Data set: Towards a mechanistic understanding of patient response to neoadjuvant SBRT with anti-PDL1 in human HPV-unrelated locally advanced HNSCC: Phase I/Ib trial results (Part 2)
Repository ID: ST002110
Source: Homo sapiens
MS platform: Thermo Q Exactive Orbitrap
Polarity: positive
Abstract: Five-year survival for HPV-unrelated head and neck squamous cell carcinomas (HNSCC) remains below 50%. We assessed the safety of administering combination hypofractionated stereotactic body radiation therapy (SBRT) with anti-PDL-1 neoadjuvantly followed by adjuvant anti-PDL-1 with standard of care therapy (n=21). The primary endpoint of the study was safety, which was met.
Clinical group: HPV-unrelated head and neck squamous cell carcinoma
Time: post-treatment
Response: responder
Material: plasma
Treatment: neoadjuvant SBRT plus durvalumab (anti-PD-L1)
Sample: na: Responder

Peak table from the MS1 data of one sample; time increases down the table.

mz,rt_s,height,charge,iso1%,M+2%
142.086,41,1.6e5,-,-,-
91.054,41,1.6e5,-,-,-
138.091,41,1.4e5,-,-,-
135.044,41,1.4e5,-,-,-
151.096,41,1.2e5,-,-,-
143.034,42,4.5e5,-,-,-
171.029,42,4.1e5,-,-,-
84.064,42,3.9e5,-,-,-
140.011,42,3.5e5,-,-,-
353.116,42,3.0e5,-,-,-
125.023,42,3.0e5,-,-,-
258.109,42,2.2e5,-,-,-
103.054,42,2.1e5,-,-,-
181.072,42,2.1e5,-,-,-
84.057,42,9.7e4,-,-,-
124.087,42,8.7e4,-,-,-
564.125,42,4.2e5,-,-,-
727.836,42,4.0e5,-,-,-
290.978,42,3.7e5,-,-,-
217.104,42,3.0e5,-,-,-
806.804,42,2.9e5,-,-,-
742.834,42,2.6e5,-,-,-
673.848,42,2.5e5,-,-,-
586.107,42,2.5e5,-,-,-
717.840,42,2.2e5,-,-,-
423.007,42,1.4e5,-,-,-
733.834,42,3.0e5,-,-,-
785.903,42,2.9e5,-,-,-
689.808,42,2.3e5,-,-,-
289.980,42,2.2e5,-,-,-
287.979,42,2.2e5,-,-,-
261.130,42,1.5e5,-,-,-
195.123,42,1.0e5,-,-,-
336.944,43,2.9e5,-,-,-
369.130,43,2.7e5,-,-,-
872.749,43,1.8e5,-,-,-
354.955,43,1.5e5,-,-,-
97.991,43,1.1e5,-,-,-
314.962,43,1.1e5,-,-,-
544.822,43,1.0e5,-,-,-
